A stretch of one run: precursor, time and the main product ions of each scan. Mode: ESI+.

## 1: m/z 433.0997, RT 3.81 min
- MAJOR [over 25%]: 221.0746
- MODERATE [5 to 25%]: 133.0734 165.0465 177.0498 187.0882 189.1005 203.0628 222.0767 351.1275 353.1429
- MINOR [up to 5%]: 204.0647 223.0699 269.0583 352.1239

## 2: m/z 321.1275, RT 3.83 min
- MAJOR [over 25%]: 164.0404 165.0479 321.1277
- MODERATE [5 to 25%]: 153.9903 166.0474 167.0409

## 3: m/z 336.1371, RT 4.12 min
- MAJOR [over 25%]: 164.0404 165.0475
- MODERATE [5 to 25%]: 133.0748 166.0527 167.0443 272.1206 290.1290 317.1312 336.1417
- MINOR [up to 5%]: 163.0320 260.1165 261.1226 262.1320 318.1333

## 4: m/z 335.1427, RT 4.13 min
- MAJOR [over 25%]: 164.0401 165.0473 317.1316 335.1418
- MODERATE [5 to 25%]: 163.0331 166.0502 167.0433 260.1203 290.1251 318.1330
- MINOR [up to 5%]: 133.0750 149.0111 166.0333 261.1258

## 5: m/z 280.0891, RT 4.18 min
- MAJOR [over 25%]: 117.0581 163.0331 164.0370 280.0886
- MODERATE [5 to 25%]: 118.0619 165.0263 247.1098 260.1209

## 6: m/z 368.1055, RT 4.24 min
- MAJOR [over 25%]: 145.0529 160.0761 162.0549 165.0473
- MODERATE [5 to 25%]: 117.0582 147.1189 163.0589 164.0428 166.0479 172.0394 189.0476 203.0630
- MINOR [up to 5%]: 142.0655 209.0779

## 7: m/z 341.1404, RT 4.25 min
- MAJOR [over 25%]: 133.0767 177.0484 178.0512
- MODERATE [5 to 25%]: 123.0789 137.0588 150.1135 165.0480 174.0684 177.1021 178.1089 209.0226 248.0817 271.0929 323.1150

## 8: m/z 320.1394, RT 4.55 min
- MAJOR [over 25%]: 260.1181 261.1196 276.1125 320.1390
- MODERATE [5 to 25%]: 133.0750 139.0073 146.0614 233.1079 234.1084 261.0825 262.1286 277.1219
- MINOR [up to 5%]: 115.0500 245.0931

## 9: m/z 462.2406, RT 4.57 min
- MAJOR [over 25%]: 123.1189 298.2018
- MODERATE [5 to 25%]: 84.0820 110.0953 115.0360 166.1597 248.1216 299.2055 462.2380
- MINOR [up to 5%]: 279.0866

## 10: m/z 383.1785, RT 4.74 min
- MAJOR [over 25%]: 165.0482 201.1278
- MODERATE [5 to 25%]: 145.0639 166.0502 173.0619 173.0955
- MINOR [up to 5%]: 174.0972 202.1316

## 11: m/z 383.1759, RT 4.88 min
- MAJOR [over 25%]: 165.0488
- MODERATE [5 to 25%]: 107.0767 123.0419 145.0662 163.0333 166.0508 173.0963 201.1290 202.1342 227.0613 288.0611
- MINOR [up to 5%]: 109.1027 158.0799

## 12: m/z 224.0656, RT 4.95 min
- MAJOR [over 25%]: 191.0017 207.0337 209.0120
- MODERATE [5 to 25%]: 123.0835 133.0169 166.9857 167.9941 176.9857 192.9970 196.9762 208.0336 210.0104

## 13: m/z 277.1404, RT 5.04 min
- MAJOR [over 25%]: 201.0462 219.0573
- MODERATE [5 to 25%]: 164.0417 165.0464 173.0511 277.1395
- MINOR [up to 5%]: 91.0536 95.0058 202.0472 220.0620

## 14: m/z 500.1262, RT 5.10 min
- MAJOR [over 25%]: 164.0395
- MODERATE [5 to 25%]: 123.0406 123.0823 130.0657 163.0290 165.0435 166.0340 174.0536 187.0319 292.0892 497.2201 497.2804
- MINOR [up to 5%]: 197.0781 500.1194

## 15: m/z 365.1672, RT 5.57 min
- MAJOR [over 25%]: 165.0479 201.1272
- MODERATE [5 to 25%]: 145.0654 166.0505 173.0962
- MINOR [up to 5%]: 167.0450 202.1306

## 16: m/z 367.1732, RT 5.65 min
- MAJOR [over 25%]: 165.0479
- MODERATE [5 to 25%]: 131.0569 145.0645 158.0716 166.0519 173.0956 201.1285 202.1303 237.1108
- MINOR [up to 5%]: 146.0696 164.0374 365.1880

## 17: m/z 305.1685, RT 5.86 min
- MAJOR [over 25%]: 164.0399 165.0477 305.1678
- MODERATE [5 to 25%]: 163.0318 166.0486 167.0447

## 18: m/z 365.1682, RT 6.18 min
- MAJOR [over 25%]: 165.0481 201.1279
- MODERATE [5 to 25%]: 145.0638 158.0712 166.0510 173.0964
- MINOR [up to 5%]: 174.0996 199.1118 202.1281

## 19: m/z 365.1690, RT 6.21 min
- MAJOR [over 25%]: 165.0476 201.1272
- MODERATE [5 to 25%]: 145.0668 166.0518 173.0947 237.1079
- MINOR [up to 5%]: 121.0677 158.0712

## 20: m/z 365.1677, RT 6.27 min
- MAJOR [over 25%]: 165.0481 201.1276
- MODERATE [5 to 25%]: 145.0644 166.0514 173.0961
- MINOR [up to 5%]: 167.0433 202.1345

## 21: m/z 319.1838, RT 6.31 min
- MAJOR [over 25%]: 164.0397 165.0478 319.1835
- MODERATE [5 to 25%]: 98.9835 135.1180 163.0340 166.0489
- MINOR [up to 5%]: 167.0420

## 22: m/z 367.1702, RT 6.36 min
- MAJOR [over 25%]: 165.0482 173.0972 201.1272
- MODERATE [5 to 25%]: 132.0688 144.0562 149.0582 166.0507 174.1034 189.0921 193.0493 202.1318 204.1140 237.1075 367.1715

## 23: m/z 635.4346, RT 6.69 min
- MAJOR [over 25%]: 635.4338
- MODERATE [5 to 25%]: 633.3806
- MINOR [up to 5%]: 163.0725 317.2100 327.1803 349.1946 351.1783 365.1581

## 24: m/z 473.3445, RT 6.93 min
- MAJOR [over 25%]: 473.3445
- MINOR [up to 5%]: 119.0880 123.0397 123.0832 165.0485 181.0815 195.0966 205.1593 209.0811 431.2507

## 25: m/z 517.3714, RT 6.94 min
- MAJOR [over 25%]: 517.3724
- MODERATE [5 to 25%]: 477.2972
- MINOR [up to 5%]: 137.0578 237.1108 515.3646

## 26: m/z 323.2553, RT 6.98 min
- MAJOR [over 25%]: 264.2673
- MODERATE [5 to 25%]: 252.2688 265.2720
- MINOR [up to 5%]: 82.0668 96.0816 107.0860 253.2712

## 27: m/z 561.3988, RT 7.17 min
- MAJOR [over 25%]: 561.3986
- MODERATE [5 to 25%]: 385.1808 513.2654
- MINOR [up to 5%]: 123.0420 123.0810 179.0683 195.0963 386.1828

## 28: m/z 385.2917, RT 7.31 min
- MAJOR [over 25%]: 385.2917
- MINOR [up to 5%]: 95.0870 119.0806 139.0761 151.1130 165.0502 181.0869 183.0636 197.0793 237.1105

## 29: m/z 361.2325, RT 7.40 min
- MAJOR [over 25%]: 164.0403 165.0468 361.2325
- MODERATE [5 to 25%]: 95.0869 133.0657 139.0084 163.0337 166.0417 167.0484

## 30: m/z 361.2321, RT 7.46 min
- MAJOR [over 25%]: 164.0410 165.0476 361.2292
- MODERATE [5 to 25%]: 166.0463
- MINOR [up to 5%]: 164.9505

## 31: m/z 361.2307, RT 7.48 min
- MAJOR [over 25%]: 164.0394 165.0474 361.2294
- MODERATE [5 to 25%]: 166.0515 285.0822
- MINOR [up to 5%]: 150.0307 163.0311 167.0433 173.1251

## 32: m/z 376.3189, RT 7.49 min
- MAJOR [over 25%]: 376.3174
- MODERATE [5 to 25%]: 97.0663 113.0973 159.1137 163.0309 166.0528 179.1064 203.9721 317.2108

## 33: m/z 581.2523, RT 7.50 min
- MAJOR [over 25%]: 581.2505
- MODERATE [5 to 25%]: 579.3115 579.3728
- MINOR [up to 5%]: 181.0877 195.0983

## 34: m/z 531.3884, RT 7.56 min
- MAJOR [over 25%]: 531.3873
- MINOR [up to 5%]: 123.0449 137.0576 137.0956 165.0489 181.0843 194.9413 255.1223 282.1343 311.1451 313.2358 471.2337

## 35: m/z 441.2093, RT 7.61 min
- MAJOR [over 25%]: 121.0624 123.0399 137.0590 165.0494 195.0996 209.0757 237.1155 251.1247 379.1740 380.1927 407.1810 425.2623 439.2029 441.2088

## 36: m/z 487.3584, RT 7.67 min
- MAJOR [over 25%]: 487.3618
- MODERATE [5 to 25%]: 209.0851 485.1111
- MINOR [up to 5%]: 165.0482 181.0839 197.0788 205.0791 325.1290 374.3037 485.2690

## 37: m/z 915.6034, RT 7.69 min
- MAJOR [over 25%]: 915.6021
- MODERATE [5 to 25%]: 374.3086
- MINOR [up to 5%]: 341.1698 913.4896

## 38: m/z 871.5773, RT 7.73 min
- MAJOR [over 25%]: 871.5777
- MODERATE [5 to 25%]: 181.0854 193.0827

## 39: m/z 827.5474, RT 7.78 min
- MAJOR [over 25%]: 827.5474
- MINOR [up to 5%]: 123.0396 197.0792

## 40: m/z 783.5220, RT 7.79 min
- MAJOR [over 25%]: 783.5246
- MODERATE [5 to 25%]: 209.0836
- MINOR [up to 5%]: 195.0981 226.9495 459.2221

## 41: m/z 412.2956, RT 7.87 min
- MAJOR [over 25%]: 331.2171 376.3161
- MODERATE [5 to 25%]: 80.9473 123.0410 124.0451 137.0949 165.0447 209.0783 223.0941 237.1089 295.1940 313.2046 353.2626 377.3210

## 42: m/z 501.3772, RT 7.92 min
- MAJOR [over 25%]: 501.3783
- MODERATE [5 to 25%]: 123.0424 165.0492 197.0793 237.1127 498.3173 499.3200
- MINOR [up to 5%]: 146.0612 149.0974 179.0667 197.1199 223.0956 235.1206 498.8195

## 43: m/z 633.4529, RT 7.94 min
- MAJOR [over 25%]: 633.4561
- MODERATE [5 to 25%]: 264.2707
- MINOR [up to 5%]: 123.0420 137.0547 209.0761 235.1298 265.2733 304.2597 313.1559 329.1601 343.2245

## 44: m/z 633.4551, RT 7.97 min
- MAJOR [over 25%]: 633.4550
- MODERATE [5 to 25%]: 165.0512 237.1133 264.2688
- MINOR [up to 5%]: 164.0770 181.0863 183.0733 209.0784 253.2758 265.2662 311.1499 359.1801 381.0901 385.1838

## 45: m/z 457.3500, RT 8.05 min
- MAJOR [over 25%]: 457.3479
- MODERATE [5 to 25%]: 123.0406
- MINOR [up to 5%]: 97.0647 137.0569 165.0525 171.1194 179.0698 197.0789 295.1513 311.1724 455.2715

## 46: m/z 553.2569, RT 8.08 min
- MAJOR [over 25%]: 553.2557
- MODERATE [5 to 25%]: 123.0422 177.0887 205.0778 209.0769 251.1282 277.1414 295.1514 419.1819 497.2683 550.6266 551.6309
- MINOR [up to 5%]: 137.0571 165.0499

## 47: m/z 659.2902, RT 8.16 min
- MAJOR [over 25%]: 659.2874
- MODERATE [5 to 25%]: 137.0945 181.0806 197.0739 295.1500 329.1580 385.1906 495.2608 657.3610
- MINOR [up to 5%]: 245.0767

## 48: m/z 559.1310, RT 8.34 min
- MAJOR [over 25%]: 559.1292
- MODERATE [5 to 25%]: 123.0427 181.0832 193.0846 195.1005 237.1119 557.2929
- MINOR [up to 5%]: 97.0634 137.0582 197.0773 301.2131 309.1666 501.3839 556.3573

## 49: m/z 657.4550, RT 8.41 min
- MAJOR [over 25%]: 657.4547
- MODERATE [5 to 25%]: 123.0400 137.0584 181.0831 191.0693 195.1005 223.0945 237.1107 267.1208 269.1310 277.1473 294.1397 295.1572 352.1796

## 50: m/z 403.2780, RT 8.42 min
- MAJOR [over 25%]: 164.0400 165.0481 403.2779
- MODERATE [5 to 25%]: 163.0345 166.0497 167.0444

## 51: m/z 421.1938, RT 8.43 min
- MAJOR [over 25%]: 421.1940
- MODERATE [5 to 25%]: 237.1094 393.2005
- MINOR [up to 5%]: 99.0451 133.0979 179.0663 361.2115 363.1783 419.3019

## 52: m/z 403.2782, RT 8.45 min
- MAJOR [over 25%]: 164.0397 165.0480 403.2769
- MODERATE [5 to 25%]: 166.0506
- MINOR [up to 5%]: 163.0330 167.0427

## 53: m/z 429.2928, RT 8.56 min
- MAJOR [over 25%]: 164.0404 165.0484 429.2928
- MODERATE [5 to 25%]: 166.0489 167.0442
- MINOR [up to 5%]: 163.0321

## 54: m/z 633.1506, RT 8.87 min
- MAJOR [over 25%]: 633.1497
- MODERATE [5 to 25%]: 123.0412 137.0562 181.0858 195.0988 197.0760 225.0606 251.1247 255.1212 313.1606 329.1548 351.1798 428.1253 602.3454

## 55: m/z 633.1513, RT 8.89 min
- MAJOR [over 25%]: 633.1501
- MODERATE [5 to 25%]: 357.0692
- MINOR [up to 5%]: 80.9512 137.0568 209.0778 235.1257 237.1055 255.1191 287.1458 311.1471 329.1625 345.1478 385.1895 631.4859

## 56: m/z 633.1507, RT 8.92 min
- MAJOR [over 25%]: 633.1507
- MODERATE [5 to 25%]: 329.1555
- MINOR [up to 5%]: 123.0401 137.0582 181.0856 182.0852 197.0774 221.1207 223.0920 237.1074 285.0059 299.0615 357.0645 631.4697

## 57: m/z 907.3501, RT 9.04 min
- MAJOR [over 25%]: 907.3496
- MINOR [up to 5%]: 197.0795 269.1336 307.1563 337.1628 369.1058 397.1807

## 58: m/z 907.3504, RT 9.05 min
- MAJOR [over 25%]: 907.3499
- MINOR [up to 5%]: 181.0822 197.0747 311.1441 507.2532

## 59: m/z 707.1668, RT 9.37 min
- MAJOR [over 25%]: 707.1677
- MODERATE [5 to 25%]: 123.0424 223.0918 237.1116 356.0699
- MINOR [up to 5%]: 184.8904 193.0846 195.1014 197.0762 211.0930 287.0039 343.1703 357.0749 369.1833

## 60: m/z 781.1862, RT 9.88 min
- MAJOR [over 25%]: 781.1906
- MODERATE [5 to 25%]: 123.0421 181.0818 195.0989 197.0770 267.1164 295.1525 309.1314 327.1407 355.0694 357.0704 381.1843
- MINOR [up to 5%]: 137.0620 251.1239

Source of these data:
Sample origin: Rhinoceros unicornis
MS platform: maXis
Preparation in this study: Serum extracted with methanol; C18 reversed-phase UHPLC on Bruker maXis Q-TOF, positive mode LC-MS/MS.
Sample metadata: extract: methanol; material: serum; treatment: digested
Project: SD Zoo - Rhino serum - 2020
Tags: Rhino, serum metabolome
